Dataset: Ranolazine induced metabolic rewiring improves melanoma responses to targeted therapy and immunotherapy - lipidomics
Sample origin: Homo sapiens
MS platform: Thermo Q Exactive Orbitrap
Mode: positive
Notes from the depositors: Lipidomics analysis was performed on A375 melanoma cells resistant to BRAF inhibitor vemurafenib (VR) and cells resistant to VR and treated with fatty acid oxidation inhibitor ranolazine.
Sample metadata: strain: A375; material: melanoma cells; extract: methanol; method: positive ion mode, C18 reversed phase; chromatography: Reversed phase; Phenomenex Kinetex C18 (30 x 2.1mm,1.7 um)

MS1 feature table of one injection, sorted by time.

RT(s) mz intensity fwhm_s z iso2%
169 812.6949 1.5e5 8 - -
169 714.5877 1.4e5 9 - -
169 601.5186 1.3e5 8 - -
169 927.7115 1.2e5 10 - -
169 849.6222 1.1e5 20 - -
169 521.5299 7.3e4 10 - -
170 736.5272 3.2e5 10 1 -
170 826.6454 2.8e5 5 - -
170 624.2360 7.5e4 11 - -
171 1487.1136 2.5e5 10 - -
171 1482.0774 2.5e5 6 1 -
171 757.6241 2.0e5 6 - -
171 583.5090 1.9e5 10 - -
171 746.5126 1.8e5 9 - -
171 783.6351 1.6e5 5 - -
171 220.6734 1.3e5 6 - -
172 710.5922 3.1e5 5 - -
172 196.6476 2.8e5 9 - -
172 787.2234 1.6e5 5 - -
172 1442.0558 1.6e5 5 - -
172 1450.0792 1.2e5 7 - -
172 184.0697 1.1e5 24 - -
172 856.6544 9.6e4 10 - -
174 809.6473 3.4e5 5 - -
174 651.5340 2.2e5 7 - -
174 745.6244 1.9e5 7 - -
174 807.6439 1.6e5 17 - -
175 977.7780 3.4e5 9 1 -
175 714.5434 3.3e5 6 1 -
175 1481.1684 3.2e5 5 - -
175 802.6443 2.8e5 8 - -
175 1476.0871 2.2e5 6 1 -
175 808.6187 2.1e5 7 - -
175 797.6543 2.0e5 6 - -
176 364.2609 3.5e5 10 - -
176 564.5355 3.3e5 4 - -
176 546.5239 3.3e5 4 - -
176 591.5355 2.4e5 10 - -
176 678.5397 2.4e5 4 - -
176 828.6582 2.0e5 7 - -
